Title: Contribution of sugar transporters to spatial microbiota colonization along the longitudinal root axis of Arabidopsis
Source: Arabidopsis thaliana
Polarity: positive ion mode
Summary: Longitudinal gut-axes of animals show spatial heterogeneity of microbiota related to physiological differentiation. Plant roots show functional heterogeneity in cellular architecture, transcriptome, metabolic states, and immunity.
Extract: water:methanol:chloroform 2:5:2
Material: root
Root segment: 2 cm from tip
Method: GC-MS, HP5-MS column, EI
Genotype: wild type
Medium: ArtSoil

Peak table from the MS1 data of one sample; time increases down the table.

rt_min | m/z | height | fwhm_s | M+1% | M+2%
12.83 | 69.073 | 5.2e3 | 3 | - | -
12.83 | 123.123 | 5.0e3 | 2 | - | -
12.83 | 83.088 | 4.6e3 | 2 | - | -
12.83 | 109.107 | 2.9e3 | 2 | - | -
12.83 | 82.080 | 2.5e3 | 2 | - | -
12.83 | 179.188 | 2.4e3 | 2 | - | -
12.83 | 180.195 | 2.3e3 | 2 | - | -
12.83 | 111.122 | 2.1e3 | 2 | - | -
12.83 | 96.097 | 1.8e3 | 2 | - | -
12.83 | 151.156 | 1.8e3 | 2 | - | -
12.83 | 95.090 | 2.6e3 | 2 | - | -
12.83 | 231.132 | 1.9e3 | 2 | - | -
12.83 | 217.096 | 2.5e3 | 2 | - | -
12.84 | 277.161 | 1.0e4 | 2 | 30 | 13
12.84 | 160.087 | 9.8e3 | 2 | 20 | -
12.84 | 189.086 | 9.1e3 | 2 | 19 | -
12.84 | 133.045 | 3.6e3 | 9 | - | -
12.84 | 105.077 | 2.7e3 | 2 | - | -
12.84 | 466.215 | 2.1e3 | 2 | 45 | 21
12.84 | 305.127 | 2.0e3 | 2 | - | -
12.84 | 321.152 | 5.4e3 | 2 | 32 | 19
12.84 | 75.108 | 4.9e3 | 3 | - | -
12.84 | 293.155 | 2.0e3 | 1 | - | -
12.84 | 161.094 | 1.8e3 | 3 | - | -
12.86 | 345.154 | 4.1e3 | 2 | 33 | 26
12.86 | 255.100 | 3.5e3 | 2 | - | -
12.86 | 232.129 | 1.9e3 | 2 | - | -
12.87 | 174.122 | 3.1e3 | 3 | - | -
12.88 | 146.088 | 1.9e3 | 19 | - | -
12.88 | 307.175 | 1.9e3 | 1 | - | -
12.90 | 151.052 | 1.9e3 | 7 | - | -
12.91 | 133.041 | 6.5e3 | 1 | - | -
12.91 | 129.043 | 6.4e3 | 2 | - | -
12.91 | 243.133 | 5.4e3 | 1 | 28 | -
12.91 | 81.038 | 4.2e3 | 2 | - | -
12.91 | 116.035 | 2.3e3 | 1 | - | -
12.91 | 113.045 | 1.9e3 | 1 | - | -
12.91 | 129.077 | 9.5e3 | 1 | - | -
12.91 | 117.042 | 7.8e3 | 1 | 15 | 18
12.91 | 243.135 | 5.3e3 | 1 | 28 | -
12.91 | 143.060 | 5.1e3 | 2 | - | -
12.91 | 103.061 | 5.0e3 | 2 | 11 | -
12.91 | 171.092 | 4.8e3 | 2 | 17 | -
12.91 | 143.090 | 3.2e3 | 2 | - | -
12.91 | 142.086 | 2.6e3 | 2 | - | -
12.91 | 317.156 | 2.6e3 | 1 | 34 | -
12.91 | 161.072 | 2.5e3 | 2 | - | -
12.91 | 332.180 | 1.9e3 | 2 | - | -
12.92 | 260.159 | 2.2e3 | 1 | - | -
12.95 | 207.042 | 1.4e4 | 2 | 22 | 15
12.95 | 341.034 | 6.3e3 | 2 | 35 | 24
12.95 | 117.032 | 2.0e3 | 2 | - | -
12.96 | 295.117 | 1.1e4 | 2 | 33 | 18
12.96 | 281.065 | 9.9e3 | 2 | 29 | 19
12.96 | 369.139 | 6.3e3 | 2 | 39 | 23
12.96 | 326.985 | 3.0e3 | 2 | - | -
12.96 | 355.087 | 2.5e3 | 2 | 36 | 32
12.96 | 370.137 | 2.4e3 | 2 | - | -
12.96 | 133.049 | 2.8e3 | 2 | - | -
12.96 | 184.049 | 2.2e3 | 18 | - | -
12.96 | 103.010 | 2.1e3 | 3 | - | -
12.96 | 217.117 | 5.5e3 | 2 | - | -
12.96 | 191.102 | 3.1e3 | 1 | 19 | -
12.96 | 117.038 | 2.0e3 | 1 | - | -
12.97 | 204.107 | 2.0e3 | 3 | - | -
12.99 | 156.092 | 2.3e3 | 9 | - | -
12.99 | 197.141 | 5.9e3 | 6 | 23 | -
13.00 | 155.094 | 3.3e3 | 5 | - | -
13.00 | 212.165 | 2.8e3 | 4 | - | -
13.02 | 133.049 | 2.5e3 | 1 | - | -
13.04 | 131.089 | 3.9e3 | 1 | - | -
13.07 | 117.077 | 3.6e3 | 3 | - | -
13.07 | 430.204 | 2.0e3 | 2 | 38 | 26
13.10 | 299.085 | 3.2e3 | 2 | 27 | -
13.12 | 135.052 | 2.2e3 | 2 | - | -
13.13 | 306.163 | 5.0e3 | 2 | - | -
13.13 | 72.042 | 3.7e3 | 3 | - | -
13.13 | 395.211 | 3.3e3 | 2 | 39 | -
13.13 | 192.100 | 2.7e3 | 2 | - | -
13.13 | 145.068 | 2.4e3 | 2 | - | -
13.13 | 83.059 | 2.0e3 | 3 | - | -
13.13 | 156.080 | 1.4e4 | 1 | - | -
13.13 | 206.117 | 1.4e4 | 2 | - | -
13.13 | 203.106 | 1.2e4 | 1 | - | -
13.13 | 317.160 | 1.1e4 | 2 | 33 | -
13.13 | 333.179 | 1.0e4 | 2 | - | -
13.13 | 102.046 | 9.8e3 | 2 | - | -
13.13 | 229.120 | 7.6e3 | 2 | - | -
13.13 | 118.067 | 7.3e3 | 2 | - | -
13.13 | 221.097 | 6.7e3 | 2 | 25 | 17
13.13 | 422.236 | 6.5e3 | 2 | 43 | 26
13.13 | 207.114 | 6.5e3 | 2 | 17 | -
13.13 | 91.059 | 6.0e3 | 2 | 14 | 10
13.13 | 143.064 | 5.3e3 | 2 | - | -
13.13 | 100.032 | 5.0e3 | 2 | - | -
13.13 | 278.160 | 4.7e3 | 2 | - | -
13.13 | 334.178 | 4.7e3 | 2 | 27 | 8
13.13 | 291.140 | 4.6e3 | 2 | - | -
13.13 | 227.149 | 3.8e3 | 2 | - | -
13.13 | 305.156 | 3.7e3 | 2 | - | -
